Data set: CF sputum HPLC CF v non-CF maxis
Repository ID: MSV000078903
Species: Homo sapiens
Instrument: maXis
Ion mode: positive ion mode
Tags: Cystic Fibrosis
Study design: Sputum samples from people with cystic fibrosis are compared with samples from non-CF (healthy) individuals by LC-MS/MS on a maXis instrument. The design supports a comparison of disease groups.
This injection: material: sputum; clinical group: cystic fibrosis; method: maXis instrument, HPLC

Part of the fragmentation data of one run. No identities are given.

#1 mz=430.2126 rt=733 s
strong (>30%): 110.071 113.071 136.076 165.054 182.081 239.105 267.109
medium (5-30%): 137.078 138.067 154.059 154.101 155.070 156.079 166.057 173.078 193.097 221.098 231.125 232.121 240.126 289.139 301.144 314.152 317.156 326.174 334.159 335.160 335.824 338.679 344.178 362.148 371.668 395.204 396.200 404.481 417.186

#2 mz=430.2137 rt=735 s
strong (>30%): 110.072 136.076 165.056 182.081 193.096 267.108
medium (5-30%): 113.076 123.047 156.075 190.068 197.103 219.013 225.097 231.122 239.105 240.129 258.126 298.816 299.160 321.178 334.157 335.165 337.162 338.163 343.831 344.150 351.136 364.668 365.156 370.655 378.684 379.181 385.676 422.323 424.515 424.782

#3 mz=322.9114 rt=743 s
strong (>30%): 110.071 136.076
medium (5-30%): 93.045 111.075 113.070 119.050 123.046 129.103 138.066 155.091 156.077 165.054 175.102 179.092 182.081 193.099 194.093 195.093 197.103 202.106 208.090 221.098 222.091 224.114 225.099 231.125 232.122 236.123 239.116 240.113 242.125 247.128 249.097 267.112 275.126 314.140

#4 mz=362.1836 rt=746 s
strong (>30%): 110.071 136.075
medium (5-30%): 113.072 114.053 114.074 115.087 116.069 119.049 137.078 152.056 155.094 159.077 172.111 176.077 182.082 193.097 197.102 202.104 212.102 225.101 226.090 231.123 236.126 239.049 239.112 241.153 242.119 249.095 253.142 259.130 267.111 289.811 314.133 322.137 353.162 360.172

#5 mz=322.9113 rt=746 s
strong (>30%): 110.072 136.076
medium (5-30%): 75.989 107.051 111.073 113.072 118.063 119.049 124.053 129.103 137.076 138.067 147.047 155.096 165.058 166.052 171.077 179.092 182.080 194.091 197.103 198.108 202.107 208.071 225.097 231.122 236.116 239.115 240.133 249.098 250.082 252.143 267.108 275.127 278.126 289.139

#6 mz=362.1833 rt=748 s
strong (>30%): 110.072 113.071 136.076
medium (5-30%): 81.044 115.086 116.093 119.049 129.103 137.079 138.068 155.100 159.080 167.095 176.109 193.097 194.098 200.157 202.108 222.089 225.097 231.123 232.133 239.112 242.123 248.159 249.137 250.115 267.110 268.105 278.127 279.176 284.137 304.139 326.136 345.162 360.174

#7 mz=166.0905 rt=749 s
strong (>30%): 103.055 120.081
medium (5-30%): 93.069 104.059 107.050 118.064 119.073 121.085
weak (<5%): 61.022 91.054 92.060 93.001 94.076 100.954 102.048 102.949 104.869 105.056 117.058 130.067 132.960

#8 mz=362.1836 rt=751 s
strong (>30%): 110.073 136.075 193.097
medium (5-30%): 99.916 111.074 113.068 114.053 115.085 119.049 123.058 129.102 137.078 138.066 159.076 163.077 173.053 176.030 194.090 208.074 221.102 222.088 225.096 231.124 239.112 242.129 252.145 258.095 267.108 268.142 278.117 289.149 296.132 306.120 322.139 332.176 348.170

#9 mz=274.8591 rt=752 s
strong (>30%): 110.072
medium (5-30%): 98.068 109.966 111.075 111.095 112.088 114.104 115.088 124.074 126.093 129.103 130.090 140.082 141.101 152.142 161.106 171.122 173.091 175.118 177.108 180.084 182.152 189.119 190.129 197.108 208.084 210.125 214.106 235.040 235.114 244.170 252.141 253.171 256.188 260.117 269.129

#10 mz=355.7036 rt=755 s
strong (>30%): 129.103 157.098 244.128 283.176
medium (5-30%): 102.054 110.071 116.074 130.051 130.089 136.073 139.086 141.064 147.076 147.111 155.082 158.101 185.091 186.125 209.087 212.101 221.107 226.156 227.104 239.112 240.140 244.166 245.131 252.135 260.116 266.161 275.123 284.178 312.186 312.681 324.148 342.156

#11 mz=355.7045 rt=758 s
strong (>30%): 110.071 129.102 157.098 186.125 244.129 244.165
medium (5-30%): 111.075 113.068 130.088 130.107 136.076 139.088 147.076 147.113 155.082 183.149 185.094 185.128 186.094 200.114 211.142 215.138 218.106 225.123 227.108 232.140 239.110 240.131 245.167 258.143 264.153 267.107 279.149 283.176 288.149 314.137

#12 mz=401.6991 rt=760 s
strong (>30%): 102.056 110.071 129.102 173.093 266.160 267.107 286.177 306.121
medium (5-30%): 112.087 116.072 136.076 147.113 155.083 156.077 169.061 176.078 187.109 194.090 195.089 221.103 231.100 239.112 240.130 247.129 248.147 253.125 258.102 267.163 268.108 275.124 287.180 292.139 324.130 341.154 367.171 368.180

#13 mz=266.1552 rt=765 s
strong (>30%): 110.071 129.102 136.076 175.118 195.112
medium (5-30%): 111.092 112.088 115.088 116.071 118.084 119.053 120.080 125.030 127.089 130.085 136.039 137.079 139.050 141.068 147.113 156.075 157.107 165.055 178.093 181.096 194.130 197.131 205.105 215.085 225.120 231.122 237.153 240.131 250.130 252.133 254.160

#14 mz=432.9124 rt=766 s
strong (>30%): 110.072 129.103 130.086 147.112
medium (5-30%): 101.070 120.068 147.079 156.076 157.061 159.079 169.095 185.093 187.107 189.086 196.113 201.121 204.100 207.096 212.144 213.085 226.152 234.147 237.135 240.133 241.076 244.164 249.107 286.140 321.174 340.214 348.164 349.203 362.719 393.189 413.216 423.716

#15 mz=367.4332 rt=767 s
strong (>30%): 102.055 110.071 129.102 161.062 286.180
medium (5-30%): 97.041 127.049 127.085 130.051 130.087 141.064 147.078 147.110 155.081 156.078 167.092 173.056 173.128 185.053 195.121 199.105 213.122 217.084 233.132 238.081 244.166 247.131 253.094 253.167 258.146 266.162 270.155 276.150 284.085 297.190 343.205

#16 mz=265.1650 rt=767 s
strong (>30%): 110.072 112.087 118.085 120.081 129.103 136.074 175.120
medium (5-30%): 103.052 110.097 111.074 116.072 119.047 137.081 147.115 151.124 155.081 156.077 158.093 160.076 166.125 167.113 171.059 172.110 183.084 195.109 197.108 209.100 218.148 228.137 231.121 233.108 238.118 240.141 250.130 251.158 252.139

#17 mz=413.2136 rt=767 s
strong (>30%): 129.102 187.108 199.108
medium (5-30%): 102.055 110.072 115.095 116.069 120.078 121.087 130.091 131.082 136.077 143.114 147.079 155.079 156.082 170.093 176.120 179.050 181.060 181.095 186.123 200.109 201.127 204.077 209.094 227.103 239.126 240.132 244.162 252.098 255.116 258.096 261.153 267.108 348.177

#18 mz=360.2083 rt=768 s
strong (>30%): 102.056 110.071 129.103 141.104 185.093 213.087 226.154 244.165
medium (5-30%): 100.039 110.098 118.086 120.082 130.086 133.061 136.075 147.112 155.082 156.074 159.075 169.096 173.055 181.060 198.077 199.071 200.144 201.125 216.098 228.132 229.073 229.124 230.108 238.118 244.131 252.142 292.118 315.166

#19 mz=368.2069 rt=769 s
strong (>30%): 102.055 110.071 129.102 147.113 155.082 156.078 173.092 248.160 286.176
medium (5-30%): 99.104 120.080 127.086 128.069 133.058 138.064 159.076 174.096 175.073 182.081 201.086 202.110 203.104 212.136 213.125 228.099 230.151 244.168 258.108 266.151 268.064 270.144 283.180 284.086 286.103 288.158 361.238

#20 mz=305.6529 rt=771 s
strong (>30%): 110.071 215.140 221.103
medium (5-30%): 102.055 111.074 113.069 120.080 129.102 136.076 156.077 159.076 166.060 167.083 169.134 173.094 176.081 195.074 204.079 209.115 216.143 222.108 235.120 239.113 244.168 249.098 250.079 263.118 267.107 267.169 288.181
weak (<5%): 118.086 131.027 189.129 201.124 206.093 268.108

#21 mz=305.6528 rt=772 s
strong (>30%): 110.072 169.133 215.139 221.104 249.098
medium (5-30%): 102.055 112.086 118.087 120.080 122.074 129.070 129.105 136.076 147.111 156.079 159.075 166.061 167.081 174.089 176.084 181.128 183.111 194.133 195.077 213.083 216.143 222.106 228.131 235.118 236.128 239.114 249.145 250.084 251.112 267.108 268.111

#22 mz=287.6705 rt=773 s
strong (>30%): 110.071 112.051 129.102 136.062
medium (5-30%): 113.071 114.055 120.081 130.105 141.066 141.103 146.095 155.082 155.115 157.106 167.119 175.114 176.104 179.087 184.109 195.120 197.101 199.106 205.095 209.093 213.142 222.121 226.122 227.108 230.145 233.138 242.150 243.136 244.128 255.113 259.159 261.163

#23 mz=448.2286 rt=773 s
strong (>30%): 127.086 155.082 244.130 331.161
medium (5-30%): 116.069 120.066 129.102 130.048 136.072 147.076 157.100 181.061 183.119 185.092 187.072 201.125 207.083 212.137 213.118 226.080 229.115 230.078 231.098 241.079 245.129 249.107 252.135 269.159 275.127 282.104 282.134 286.156 313.145 323.207 380.200 446.205

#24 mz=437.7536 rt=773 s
strong (>30%): 110.072 115.086 126.055 127.086 129.102 143.083 155.082 380.224
medium (5-30%): 113.070 118.088 130.107 131.080 141.100 147.077 155.120 175.068 175.112 183.150 187.141 213.122 226.155 227.149 229.154 230.112 242.148 243.139 244.127 244.167 245.131 252.099 252.140 287.175 312.181 324.207 391.197 399.162

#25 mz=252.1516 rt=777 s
strong (>30%): 110.072 120.080 129.103
medium (5-30%): 102.051 111.098 112.088 123.044 130.088 136.074 137.048 139.087 142.095 147.068 147.113 155.111 156.012 165.057 166.101 167.084 168.101 173.125 177.102 184.106 194.132 195.080 197.101 197.130 205.092 209.095 223.150 226.115 227.111 240.135 242.137 243.164 244.130

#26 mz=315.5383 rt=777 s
strong (>30%): 129.102 201.123
medium (5-30%): 101.105 110.071 111.088 112.087 115.088 116.072 119.047 120.082 130.087 132.098 136.078 143.115 146.126 147.114 148.116 156.099 170.061 180.112 181.099 183.109 200.104 208.105 209.099 210.160 213.126 217.119 218.123 222.161 234.135 239.144 240.134 251.098 258.105 272.176

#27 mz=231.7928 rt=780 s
strong (>30%): 110.072 130.066 132.079 159.092 170.061
medium (5-30%): 86.946 91.056 109.040 111.075 115.055 116.072 117.057 120.062 120.082 122.074 123.060 124.092 128.072 129.102 130.102 131.065 132.012 135.068 137.053 142.065 147.057 150.065 157.082 160.092 163.052 165.075 168.074 191.089 202.109 204.082 211.122

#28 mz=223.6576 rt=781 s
strong (>30%): 128.106 129.102 130.087 147.112 173.128
medium (5-30%): 95.046 99.970 101.078 101.106 110.023 110.071 116.971 117.977 120.079 126.090 127.094 130.062 131.048 131.088 140.088 148.114 150.068 152.139 154.098 157.009 159.068 162.097 162.125 167.094 170.059 179.061 185.168 193.051 195.114 205.095 211.126

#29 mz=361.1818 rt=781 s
strong (>30%): 110.072 118.084 120.081 127.050 129.102 136.078 145.060 173.056
medium (5-30%): 101.070 102.055 111.077 115.086 116.070 119.053 127.089 130.046 130.091 138.060 140.071 147.111 152.069 153.065 156.107 181.060 182.128 198.074 209.098 211.143 226.117 227.113 233.134 235.076 249.100 251.148 315.130 315.185

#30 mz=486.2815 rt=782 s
strong (>30%): 127.087 155.082
medium (5-30%): 126.054 156.084 195.115 224.139 244.130 252.134 349.187 360.705 409.235 409.732
weak (<5%): 101.070 115.084 116.073 128.093 129.100 136.061 139.050 147.078 147.111 167.116 171.109 181.061 183.075 187.143 213.092 229.152 243.103 244.100 253.138 273.153 294.181 312.183 350.187 380.229
